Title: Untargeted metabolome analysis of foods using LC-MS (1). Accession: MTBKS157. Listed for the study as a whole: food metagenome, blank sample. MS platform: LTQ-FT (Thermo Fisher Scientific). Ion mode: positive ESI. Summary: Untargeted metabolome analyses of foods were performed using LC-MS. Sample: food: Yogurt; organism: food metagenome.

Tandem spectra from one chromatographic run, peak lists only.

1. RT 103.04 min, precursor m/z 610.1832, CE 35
591.4581 92
371.0735 81
355.1443 1000
281.0116 56
267.0780 119
221.1380 41

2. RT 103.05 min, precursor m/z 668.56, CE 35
650.4518 61
637.3848 112
636.5632 41
601.4937 48
486.1271 164
485.1440 297
468.4583 581
467.4676 1000
458.2827 75
457.1163 228
440.4548 401
439.4590 663

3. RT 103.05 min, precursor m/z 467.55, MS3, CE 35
451.5930 1000
433.6355 48
383.4038 130
295.5048 72
267.1494 59
238.9871 109
215.2329 695
182.9582 135
155.0544 335

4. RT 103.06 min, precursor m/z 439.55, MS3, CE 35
424.0159 46
423.3425 1000
354.8418 168
341.8079 128
327.4987 108
313.1649 318
311.4031 150
294.9570 251
288.9526 46
228.1642 81
204.9352 224
197.1325 119
187.1906 623
155.0764 88
126.8873 46

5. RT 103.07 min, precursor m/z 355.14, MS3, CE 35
308.0325 89
284.9616 373
267.1639 1000

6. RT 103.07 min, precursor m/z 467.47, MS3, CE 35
452.4367 46
451.4899 1000
341.3652 54
331.1606 124
311.4127 43
267.0946 42
233.0900 93
216.2792 136
215.2312 525
196.9323 87
169.1048 54
166.8846 76
154.8990 118

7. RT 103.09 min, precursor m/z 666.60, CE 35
650.1005 215
649.3557 728
648.7208 655
647.8546 710
638.4028 118
635.2463 116
634.5559 513
630.4310 172
621.7265 186
617.4805 1000
616.0827 92
610.5711 312
603.3498 427
599.3981 551
592.4290 308
583.6002 237
576.6702 222
571.2742 154
562.7250 99
553.3845 116
549.4478 297
539.6702 147
530.4794 224
524.6378 166
523.2783 112
511.2209 120
503.3577 153
501.2910 337
486.2298 185
442.3523 99
429.0265 146
410.9164 263
391.3691 255
319.3261 166
316.9760 115
213.1688 104

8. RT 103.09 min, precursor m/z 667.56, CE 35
649.4669 72
495.5429 42
485.0809 339
467.4281 1000
457.0919 198
439.4330 696

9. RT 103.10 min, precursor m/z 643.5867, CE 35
626.4208 643
625.5933 1000
624.8513 168
612.0013 271
608.2838 178
606.2186 238
599.1783 158
594.1727 194
592.2271 54
581.7185 249
572.9788 63
569.7833 68
559.9995 112
551.6783 83
529.2658 72
522.4624 127
506.0498 128
500.7565 309
457.4772 79
445.2839 388
433.5225 82
427.3238 52
409.2142 78
373.1819 193
372.3392 140
360.3727 193
351.2648 145
325.9839 227
305.0750 57
287.1324 82
281.1732 150
280.2084 57
244.2896 88

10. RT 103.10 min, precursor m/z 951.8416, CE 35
937.9346 1000
936.9938 444
936.2924 349
935.5521 191
863.9455 47
859.9641 56
832.2228 116
812.8524 95
791.2680 53
728.6884 70
700.6371 98
699.6216 82
684.1725 58
654.0992 117
649.7505 58
522.4980 42
514.7444 89
453.6750 78
437.7154 63
433.0804 43
432.2429 40
394.4010 61
330.1475 51
326.9923 47

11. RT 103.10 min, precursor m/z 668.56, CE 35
650.5732 68
637.4123 147
619.3958 106
608.1716 50
486.1172 307
484.9850 246
468.4471 962
467.4953 1000
458.2310 62
457.1805 325
440.4998 529
439.4102 917

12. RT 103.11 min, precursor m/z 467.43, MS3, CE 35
451.4860 1000
373.3893 136
313.3413 86
295.1677 205
279.4775 57
255.1958 74
233.2796 321
215.2563 177
205.7207 50
199.3166 48
155.0725 269
147.3814 43
126.1599 74

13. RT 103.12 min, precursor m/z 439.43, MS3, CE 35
423.5310 1000
293.5264 74
225.5260 50
187.1726 614
140.7812 85

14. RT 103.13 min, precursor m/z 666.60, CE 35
649.4372 431
648.6860 1000
647.7999 230
635.6712 414
634.6690 452
625.3203 356
623.0883 259
621.4535 403
617.6785 362
617.0576 836
608.5410 130
606.5685 279
603.6850 264
599.3901 255
589.4148 214
581.3663 297
578.4846 127
565.2379 135
558.7110 143
522.2773 304
515.0146 206
506.1688 186
492.7930 348
478.7568 121
473.2734 254
468.1581 133
435.4063 202
390.0184 326
380.2316 256
377.9326 152
375.3669 165
322.9508 160
313.1160 160
283.2751 195
259.1779 122
237.1775 321

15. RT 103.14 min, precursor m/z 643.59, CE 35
627.5378 66
626.3962 383
625.5699 685
615.2084 50
612.2995 1000
589.0054 88
583.6422 120
580.3599 75
576.5267 153
575.4268 96
552.5453 77
539.2256 67
536.9572 219
532.6536 66
516.7748 109
514.6767 94
509.4736 52
491.8297 103
485.9985 65
478.5631 61
475.5773 84
434.0049 63
432.8701 146
411.4811 50
407.0740 114
403.7452 94
378.3292 51
356.0861 91
300.0780 66
293.2593 172
291.9974 66
287.2448 60
268.1335 169
264.9724 73
207.0562 115
205.0252 61

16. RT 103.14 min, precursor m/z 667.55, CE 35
649.5512 75
513.1768 78
495.4285 119
485.2676 200
467.5576 1000
457.0310 161
456.3340 41
439.4474 846
411.4140 42

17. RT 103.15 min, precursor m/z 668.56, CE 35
640.2175 73
637.4313 199
631.4590 73
627.0182 44
625.4483 63
619.4536 91
601.2293 382
579.3201 46
571.7858 81
545.1869 69
513.0250 132
495.7117 80
485.7823 143
484.7324 292
468.5357 762
467.5240 1000
462.7605 55
458.2330 126
457.0037 204
439.4833 721
411.4738 49
407.4077 134
212.2425 55

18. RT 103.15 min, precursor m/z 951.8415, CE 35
937.9089 1000
936.5236 875
935.6919 148
893.4488 85
851.8836 48
845.9081 65
832.3847 184
819.3587 57
773.8316 53
760.6747 41
750.3299 45
721.7012 41
657.1066 46
596.4129 95
572.2723 44
571.5280 86
568.0894 61
477.3164 48
449.1298 60
431.1055 60
373.1588 134

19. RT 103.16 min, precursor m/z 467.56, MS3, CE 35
451.6999 1000
295.3407 481
255.6238 65
245.2279 113
233.1189 245
215.3254 315
193.3922 206
169.0393 104

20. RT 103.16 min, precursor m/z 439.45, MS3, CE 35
430.5074 83
429.1480 67
423.5461 1000
369.6086 138
313.4042 91
295.2238 107
283.3488 98
253.0624 54
250.9445 41
247.0531 64
211.3256 85
205.0799 329
187.0232 516
183.2733 59
155.1366 198
153.2282 117
127.0380 226

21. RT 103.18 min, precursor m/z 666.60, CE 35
651.6882 94
650.3138 125
648.6248 573
647.8290 138
635.3137 189
630.6094 183
617.4484 1000
610.6630 150
607.7487 141
603.4554 160
599.7537 90
592.5496 83
589.6349 89
581.4428 90
580.7039 185
567.6849 91
565.5240 109
547.9611 113
545.5427 74
535.3621 205
530.8176 89
525.8252 81
518.5858 119
508.3467 91
493.5810 99
478.3099 100
427.3126 97
371.0372 77
347.2440 140
338.7681 89
335.2877 80
315.1121 124
313.2234 153
305.3419 89
289.9936 146
252.1877 168

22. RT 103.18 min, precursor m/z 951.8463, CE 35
937.9294 858
937.2295 658
936.3257 1000
935.3541 182
922.4760 46
892.6494 62
867.3835 57
857.2972 45
832.2245 208
831.2896 170
788.4048 55
751.2372 59
742.6787 55
741.7933 102
739.0671 46
728.3151 48
703.6680 155
686.6870 144
685.1912 60
684.4481 41
682.3110 77
653.9850 47
651.3762 87
579.6514 76
577.9507 104
526.2893 118
522.2405 57
478.7573 46
452.3410 173
434.3788 53
415.2717 76
413.4307 56
401.3323 88
374.4304 84
329.2210 107
327.2818 120

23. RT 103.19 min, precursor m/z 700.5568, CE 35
683.4656 1000
682.7639 510
665.7169 44
664.8236 86
663.8544 78
654.6140 59
651.4764 245
650.5831 115
637.3200 104
632.3807 121
619.5982 74
611.9819 68
597.2052 101
591.4210 154
573.6531 151
571.7757 102
554.2520 96
551.5049 163
548.3300 62
544.4822 44
537.5320 84
536.2433 52
527.2982 40
523.6420 74
509.5065 112
492.5355 114
477.1773 101
453.9257 61
433.3257 540
345.1813 53
323.2098 55
310.1509 108
305.2111 57
287.0486 408
271.0381 46
225.1001 70

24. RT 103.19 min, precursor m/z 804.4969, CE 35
787.3211 1000
786.1542 108
769.2645 99
768.3414 92
691.9233 58
683.3671 249
681.4246 67
653.0904 66
621.4074 105
557.8100 49
547.2233 44
527.4338 93
505.0118 45
501.3104 85
411.0374 58
359.0409 41
340.9249 56
301.1245 47

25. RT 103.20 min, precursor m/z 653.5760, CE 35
637.3575 820
636.6199 935
613.6081 336
605.3972 1000
581.4453 81
573.2427 122
547.7631 216
517.0539 230
495.0391 105
432.9739 93
420.3889 288
406.7750 314
402.2004 166
401.2769 557
389.4283 630
383.8370 156
383.1304 1000
374.4606 155
373.1025 175
371.3483 101
362.9578 99
353.2256 130
340.2510 212
334.2720 130
330.8674 276
326.8436 240
315.2700 156
314.1191 100
265.3189 148
233.2252 476
219.9381 81
216.9195 124
216.0629 209
209.2562 132
201.1237 155
187.1577 216

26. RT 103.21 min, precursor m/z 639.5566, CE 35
622.2698 150
621.4031 1000
611.6378 54
608.5655 66
603.6652 124
590.4378 309
589.3283 217
579.4776 226
573.4561 93
572.3450 113
569.6966 120
562.9100 155
553.6021 40
519.6920 69
513.1362 43
497.4135 123
469.3273 67
460.4375 48
453.4479 229
439.1874 56
435.3472 68
411.7086 90
407.4647 60
406.8332 159
401.4005 97
390.2321 84
389.2501 892
370.9358 228
369.2784 420
312.2697 150
273.0462 66
268.7319 40
204.1446 65
203.1149 48

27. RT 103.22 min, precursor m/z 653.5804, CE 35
637.0087 82
635.7759 1000
635.0489 155
621.1757 148
604.4899 161
593.5645 52
586.3973 162
564.4891 63
537.5494 141
523.9130 64
465.2726 99
417.4862 98
406.8951 177
401.3860 216
399.3788 87
388.9659 85
383.3073 354
375.2075 72
371.4001 44
369.2068 47
365.4454 72
355.2836 107
350.7361 59
349.6635 47
341.2757 74
333.3041 70
330.3902 53
298.9506 42
248.9928 83
232.9570 99
215.0403 146
204.9307 62
201.0636 62

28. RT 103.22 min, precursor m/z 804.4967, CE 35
787.3984 1000
785.5901 43
683.3268 202
655.5148 54
583.2569 44
559.4472 54
527.3297 77
501.2308 70
496.4968 73
403.1815 48
401.4713 50

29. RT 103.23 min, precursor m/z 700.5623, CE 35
683.2281 1000
681.4493 117
669.1029 68
655.6204 94
654.5030 58
651.3725 92
633.3875 61
615.2398 40
599.5158 40
569.7633 43
491.3604 48
475.4938 51
433.8218 41
433.0856 164
432.1098 105
361.4460 47
287.0388 76
279.0615 53

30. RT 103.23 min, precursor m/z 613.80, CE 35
598.2894 64
596.4258 676
595.7192 751
583.2897 116
582.1833 321
564.4001 384
555.5903 59
553.5089 144
549.5668 62
539.2160 64
521.1526 64
519.3460 82
518.7416 64
499.3057 65
497.3379 69
493.4454 66
489.9161 58
479.0812 200
477.6564 103
467.3134 96
375.3017 83
373.9915 80
361.3137 103
359.1417 172
358.1054 498
357.2292 1000
356.2789 231
355.0482 112
309.3034 81
285.9420 69
282.0668 61
270.1559 123
267.9204 138
266.9548 149
253.1230 90
214.2265 54
